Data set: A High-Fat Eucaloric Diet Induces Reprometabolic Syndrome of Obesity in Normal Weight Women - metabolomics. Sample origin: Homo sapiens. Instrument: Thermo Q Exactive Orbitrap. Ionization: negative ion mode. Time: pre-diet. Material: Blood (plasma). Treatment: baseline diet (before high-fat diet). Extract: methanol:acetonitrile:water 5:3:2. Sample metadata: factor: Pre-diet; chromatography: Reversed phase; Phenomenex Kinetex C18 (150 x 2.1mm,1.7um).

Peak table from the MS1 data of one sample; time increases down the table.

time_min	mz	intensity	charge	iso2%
3.71	166.025	6.4e4	-	-
3.72	163.025	4.1e5	-	-
3.72	177.041	2.5e5	-	-
3.72	172.026	1.9e5	-	-
3.72	190.036	1.5e5	-	-
3.72	202.037	1.5e5	-	-
3.72	126.030	1.5e5	-	-
3.72	224.069	1.4e5	-	-
3.72	148.025	1.3e5	-	-
3.72	167.020	1.2e5	-	-
3.72	201.053	1.0e5	-	-
3.72	106.051	1.0e5	-	-
3.72	109.014	9.6e4	-	-
3.72	176.065	6.0e4	-	-
3.72	116.893	1.0e5	-	-
3.72	116.940	8.7e4	-	-
3.72	244.084	8.0e4	-	-
3.73	215.068	2.0e5	-	-
3.73	248.080	1.1e5	-	-
3.73	290.116	9.4e4	-	-
3.73	280.095	8.8e4	-	-
3.73	211.081	7.3e4	-	-
3.73	92.013	6.1e4	-	-
3.73	117.931	1.2e5	-	-
3.73	116.936	8.9e4	-	-
3.73	66.016	6.5e4	-	-
3.73	253.217	6.0e4	-	-
3.73	161.913	5.4e4	-	-
3.74	116.933	2.1e5	-	-
3.74	83.021	7.6e4	-	-
3.74	125.928	5.8e4	-	-
3.74	106.045	1.7e5	-	-
3.74	185.074	1.3e5	-	-
3.74	861.551	8.5e4	-	-
3.74	702.597	7.6e4	-	-
3.74	215.093	7.1e4	-	-
3.74	119.932	6.6e4	-	-
3.74	168.077	6.4e4	-	-
3.74	453.271	6.4e4	-	-
3.75	346.993	3.6e5	-	-
3.75	116.924	3.4e5	-	-
3.75	885.551	3.1e5	1	-
3.75	178.066	1.1e5	-	-
3.75	269.116	9.0e4	-	-
3.75	116.914	8.5e4	-	-
3.75	100.925	8.5e4	-	-
3.75	192.082	7.3e4	-	-
3.75	151.070	6.2e4	-	-
3.75	207.088	5.5e4	-	-
3.75	595.495	2.4e5	1	-
3.75	134.893	2.4e5	-	-
3.75	288.073	2.0e5	-	-
3.75	194.049	1.7e5	-	-
3.75	898.492	1.7e5	-	-
3.75	417.341	6.9e4	-	-
3.75	857.519	6.4e4	-	-
3.75	598.371	5.6e4	-	-
3.75	744.548	5.2e4	-	-
3.76	217.854	1.7e5	-	-
3.76	93.399	5.9e4	-	-
3.76	91.841	5.3e4	-	-
3.77	866.593	4.0e5	1	23
3.77	792.579	2.8e5	1	-
3.77	818.593	2.5e5	1	-
3.77	716.525	2.5e5	1	-
3.77	700.529	1.8e5	-	-
3.77	816.577	1.5e5	1	-
3.77	774.546	1.5e5	1	-
3.77	899.494	9.2e4	1	-
3.77	844.608	9.1e4	1	-
3.77	846.623	8.4e4	-	-
3.77	201.906	8.0e4	-	-
3.77	871.692	6.3e4	-	-
3.77	748.529	4.7e4	-	-
3.77	80.729	4.6e4	-	-
3.77	93.511	4.2e4	-	-
3.77	746.514	4.0e4	-	-
3.78	160.934	4.1e5	1	-
3.78	256.846	3.3e5	-	-
3.78	830.594	1.4e5	-	-
3.78	351.203	1.3e5	-	-
3.78	832.607	8.0e4	-	-
3.78	174.886	7.1e4	-	-
3.78	864.577	5.9e4	-	-
3.78	794.533	3.4e4	-	-
3.78	238.913	3.3e4	-	-
3.78	164.034	7.3e4	-	-
3.78	257.847	6.9e4	-	-
3.78	207.105	5.9e4	-	-
3.78	272.821	3.5e4	-	-
3.78	182.921	3.1e4	-	-
3.79	91.002	3.6e5	-	-
3.79	285.083	3.4e5	-	-
3.79	804.577	3.2e5	1	29
3.79	173.056	2.3e5	-	-
3.79	802.561	2.1e5	1	-
3.79	210.044	1.6e5	-	-
3.79	316.948	1.3e5	-	-
3.79	91.842	1.2e5	-	-
3.79	102.955	1.2e5	-	-
3.79	252.904	8.8e4	-	-
3.79	167.020	8.7e4	-	-
3.79	129.975	8.3e4	-	-
3.79	857.677	7.9e4	-	-
3.79	342.873	7.6e4	-	-
3.79	274.886	7.4e4	-	-
3.79	320.891	7.2e4	-	-
3.79	185.915	6.0e4	-	-
3.79	105.018	5.9e4	-	-
3.79	104.953	3.4e4	-	-
3.79	146.965	3.4e4	-	-
3.79	248.961	4.1e5	-	-
3.79	180.972	3.5e5	-	-
3.79	564.331	3.3e5	1	-
3.79	196.022	3.1e5	-	-
3.79	101.932	2.8e5	-	-
3.79	894.549	2.3e5	1	-
3.79	524.279	2.3e5	1	-
3.79	262.976	2.3e5	-	-
3.79	201.088	2.1e5	-	-
3.79	116.034	2.0e5	-	-
3.79	194.988	1.9e5	-	-
3.79	128.958	1.8e5	-	-
3.79	387.115	1.7e5	-	-
3.79	145.923	1.6e5	-	-
3.79	330.964	1.4e5	-	-
3.79	747.567	1.3e5	1	-
3.79	98.938	1.2e5	-	-
3.79	342.000	1.2e5	-	-
3.79	850.560	1.0e5	-	-
3.79	634.334	9.3e4	-	-
3.79	154.995	9.2e4	-	-
3.79	142.928	8.6e4	-	-
3.79	341.109	8.3e4	-	-
3.79	159.040	7.8e4	-	-
3.79	411.983	7.5e4	-	-
3.79	831.597	7.5e4	-	-
3.79	102.931	7.3e4	-	-
3.79	538.316	7.1e4	-	-
3.79	131.070	6.1e4	-	-
3.79	202.046	5.7e4	-	-
3.79	216.062	5.3e4	-	-
3.79	130.050	5.2e4	-	-
3.79	401.131	5.1e4	-	-
3.79	359.990	4.6e4	-	-
3.79	920.564	4.6e4	-	-
3.79	264.935	4.5e4	-	-
3.79	113.925	4.4e4	-	-
3.79	266.919	4.1e4	-	-
3.79	142.050	3.8e4	-	-
3.80	588.331	2.0e5	1	-
3.80	71.012	1.8e5	-	-
3.80	636.351	1.0e5	1	-
3.80	117.054	6.6e4	-	-
3.80	189.016	4.1e4	-	-
3.80	84.989	4.0e4	-	-
3.80	93.000	2.6e4	-	-
3.80	189.058	2.5e4	-	-
3.80	155.990	2.5e5	-	-
3.80	480.310	1.4e5	1	-
3.80	172.997	1.4e5	-	-
3.80	908.564	1.0e5	1	-
3.80	478.295	9.3e4	-	-
3.80	137.023	7.8e4	-	-
3.80	276.992	7.7e4	-	-
3.80	461.965	7.7e4	-	-
3.80	203.082	6.0e4	-	-
3.80	506.325	4.4e4	-	-
3.80	368.986	4.0e4	-	-
3.80	278.950	3.8e4	-	-
3.80	221.082	3.8e4	-	-
3.80	694.431	3.4e4	-	-
3.81	347.003	2.8e5	-	-
3.81	348.001	2.4e5	-	-
3.81	476.279	1.6e5	1	-
3.81	209.004	1.0e5	-	-
3.81	348.998	1.0e5	-	-
3.81	170.006	9.8e4	-	-
3.81	650.367	7.5e4	-	-
3.81	810.530	7.1e4	1	-
3.81	146.024	6.5e4	-	-
3.81	164.071	4.9e4	-	-
3.81	638.369	4.6e4	-	-
3.81	922.582	4.4e4	-	-
3.81	175.079	2.9e4	-	-
3.82	156.990	3.3e5	-	-
3.82	834.530	2.5e5	1	16
3.82	602.347	2.3e5	1	-
3.82	142.974	2.2e5	-	-
3.82	578.347	2.0e5	1	-
3.82	198.931	1.1e5	-	-
3.82	761.583	1.0e5	1	-
3.82	223.020	5.6e4	-	-
3.82	648.351	5.5e4	-	-
3.82	171.138	5.2e4	-	-
3.82	786.530	4.7e4	-	-
3.82	666.400	4.4e4	-	-
3.82	99.007	4.2e4	-	-
3.82	652.384	4.2e4	-	-
3.82	160.024	3.5e4	-	-
3.82	199.170	3.3e4	-	-
3.82	272.884	2.3e5	-	-
3.82	115.039	1.8e5	-	-
3.82	241.092	1.1e5	-	-
3.82	114.948	6.0e4	-	-
3.82	171.019	4.5e4	-	-
3.82	289.946	3.9e4	-	-
3.82	176.894	3.6e4	-	-
3.83	156.944	1.5e5	-	-
3.83	192.911	1.5e5	-	-
3.83	171.102	7.5e4	-	-
3.83	182.950	5.1e4	-	-
3.83	138.970	3.8e4	-	-
3.83	303.961	3.5e4	-	-
3.83	240.077	3.3e4	-	-
3.83	162.019	3.2e4	-	-
3.83	131.081	2.8e5	-	-
3.83	165.018	1.3e5	-	-
3.83	114.055	6.6e4	-	-
3.83	227.201	6.4e4	-	-
3.83	552.332	5.2e4	-	-
3.83	187.119	3.9e4	-	-
3.83	151.070	3.9e4	-	-
3.83	171.047	3.6e4	-	-
3.84	187.097	1.8e5	-	-
3.84	215.010	9.2e4	-	-
3.84	110.071	8.3e4	-	-
3.84	640.294	7.8e4	-	-
3.84	238.969	7.7e4	-	-
3.84	213.085	7.2e4	-	-
3.84	217.046	6.5e4	-	-
3.84	325.913	6.3e4	-	-
3.84	201.957	6.0e4	-	-
3.84	638.278	5.3e4	-	-
3.84	115.002	5.3e4	-	-
3.84	203.030	4.6e4	-	-
3.84	171.077	4.5e4	-	-
3.84	302.964	4.3e4	-	-
3.84	119.932	4.2e4	-	-
3.84	339.928	4.2e4	-	-
3.84	273.884	4.0e4	-	-
3.84	239.078	3.6e5	-	-
3.84	248.166	1.7e5	-	-
3.84	281.249	1.4e5	1	-
3.84	122.032	1.0e5	-	-
3.84	88.039	8.8e4	-	-
3.84	365.219	6.8e4	-	-
3.84	279.233	5.1e4	-	-
3.84	126.055	4.4e4	-	-
3.84	241.145	4.1e4	-	-
3.85	299.099	2.1e5	-	-
3.85	157.086	7.2e4	-	-
3.85	142.943	6.4e4	-	-
3.85	201.113	3.6e4	-	-
3.85	183.934	3.6e4	-	-
3.86	500.279	3.2e5	1	-
3.86	232.869	1.2e5	-	-
3.86	262.182	1.2e5	-	-
3.86	233.867	1.1e5	-	-
3.86	145.061	1.0e5	-	-
3.86	556.353	7.8e4	-	-
3.86	622.335	5.5e4	-	-
3.86	613.264	4.5e4	-	-
3.86	147.067	3.5e5	-	-
3.86	146.071	2.5e5	-	-
3.86	174.863	6.0e4	-	-
3.86	297.244	5.6e4	-	-
3.86	131.043	5.6e4	-	-
3.86	238.913	4.6e4	-	-
3.87	316.891	4.1e4	-	-
3.87	105.044	3.5e5	-	-
3.87	80.024	1.5e5	-	-
3.87	135.066	1.5e5	-	-
3.87	81.044	1.4e5	-	-
3.87	94.040	1.2e5	-	-
3.87	171.498	7.9e4	-	-
3.87	136.990	7.1e4	-	-
3.87	127.014	6.6e4	-	-
3.87	153.030	6.0e4	-	-
3.87	112.003	5.2e4	-	-
3.87	149.082	5.2e4	-	-
3.87	162.030	4.8e4	-	-
3.87	116.914	4.7e4	-	-
3.87	112.936	4.5e4	-	-
3.87	122.024	4.3e4	-	-
3.87	224.094	3.7e4	-	-
3.87	187.073	3.6e4	-	-
3.87	176.057	3.6e4	-	-
3.88	555.350	3.6e5	-	-
3.88	103.002	1.3e5	-	-
3.88	219.851	1.2e5	-	-
3.88	201.135	1.2e5	-	-
3.88	174.933	1.1e5	-	-
3.88	116.071	6.0e4	-	-
3.88	299.045	3.9e4	-	-
3.88	171.067	3.9e5	-	-
3.88	157.051	3.9e5	-	-
3.88	134.071	2.7e5	-	-
3.88	612.262	1.1e5	-	-
3.88	200.094	1.0e5	-	-
3.88	183.067	9.4e4	-	-
3.88	608.319	5.4e4	-	-
3.88	160.070	4.3e4	-	-
3.88	96.044	3.4e4	-	-
3.88	217.073	3.2e4	-	-
3.88	175.098	2.7e4	-	-
3.88	93.000	2.4e4	-	-
3.89	211.919	9.4e4	-	-
3.89	228.064	7.0e4	-	-
3.89	242.080	6.1e4	-	-
3.89	168.042	6.0e4	-	-
3.89	104.034	5.9e4	-	-
3.89	237.089	3.4e4	-	-
3.89	243.100	3.4e4	-	-
3.89	239.105	2.9e4	-	-
3.90	221.958	4.0e5	-	-
3.90	100.003	1.8e5	-	-
3.90	288.948	4.9e4	-	-
3.90	311.897	3.7e4	-	-
3.90	170.046	3.1e4	-	-
3.90	207.942	1.7e5	-	-
3.90	258.940	4.1e4	-	-
3.91	210.078	7.7e4	-	-
3.91	211.073	4.4e4	-	-
3.91	242.176	3.3e4	-	-
3.91	149.071	2.8e4	-	-
3.91	130.086	9.8e4	-	-
3.91	290.964	3.9e4	-	-
3.91	134.054	3.7e4	-	-
3.91	300.912	3.5e4	-	-
3.92	177.967	3.7e5	-	-
3.92	271.941	2.6e5	-	-
3.92	222.955	2.0e5	-	-
3.92	198.897	1.7e5	-	-
3.92	197.901	1.2e5	-	-
3.92	276.874	7.7e4	-	-
3.92	274.880	5.8e4	-	-
3.92	312.899	4.3e4	-	-
3.92	236.878	3.5e4	-	-
3.92	172.070	3.3e4	-	-
3.92	131.045	3.0e4	-	-
3.92	269.013	2.7e4	-	-
3.92	293.892	2.6e4	-	-
3.93	72.992	2.3e5	-	-
3.93	118.923	2.2e5	-	-
3.93	176.949	2.0e5	-	-
3.93	130.964	8.2e4	-	-
3.93	98.971	5.6e4	-	-
3.93	146.994	4.7e4	-	-
3.93	254.997	4.5e4	-	-
3.93	240.982	4.3e4	-	-
3.93	218.006	3.5e4	-	-
3.93	69.016	3.4e4	-	-
3.93	196.072	2.5e4	-	-
3.93	167.020	2.5e4	-	-
3.93	240.945	5.5e4	-	-
3.93	162.930	3.4e4	-	-
3.94	162.967	6.8e4	-	-
3.94	84.989	3.7e4	-	-
3.94	224.953	2.7e4	-	-
3.95	208.934	3.1e4	-	-
3.95	199.170	2.6e4	-	-
3.95	162.934	1.2e5	-	-
3.95	147.920	3.6e4	-	-
3.95	273.883	3.2e4	-	-
3.95	203.067	3.2e4	-	-
3.95	113.071	2.7e4	-	-
3.96	116.948	7.3e4	-	-
3.96	193.926	5.9e4	-	-
3.96	122.974	5.9e4	-	-
3.96	66.016	4.1e4	-	-
3.96	116.936	2.9e4	-	-
3.96	299.045	2.7e4	-	-
3.96	157.011	2.7e4	-	-
3.97	178.965	5.8e4	-	-
3.97	192.928	5.3e4	-	-
3.97	290.894	5.2e4	-	-
3.97	292.892	4.4e4	-	-
3.97	196.910	3.6e4	-	-
3.97	233.924	3.3e4	-	-
3.97	202.029	3.0e4	-	-
3.97	114.055	2.8e4	-	-
3.97	215.914	2.9e4	-	-
3.98	103.039	6.2e4	-	-
3.98	238.913	3.7e4	-	-
3.98	213.935	3.5e4	-	-
3.98	258.940	3.4e4	-	-
3.98	98.938	2.8e4	-	-
3.98	257.925	4.1e5	-	-
3.98	243.909	3.2e5	-	-
3.98	160.938	3.0e5	-	-
3.98	206.944	2.2e5	-	-
3.98	232.925	2.0e5	-	-
3.98	161.913	1.5e5	-	-
3.98	176.970	1.3e5	-	-
3.98	275.881	1.2e5	-	-
3.98	208.940	8.4e4	-	-
3.98	146.922	7.5e4	-	-
3.98	149.936	7.3e4	-	-
3.98	244.925	6.7e4	-	-
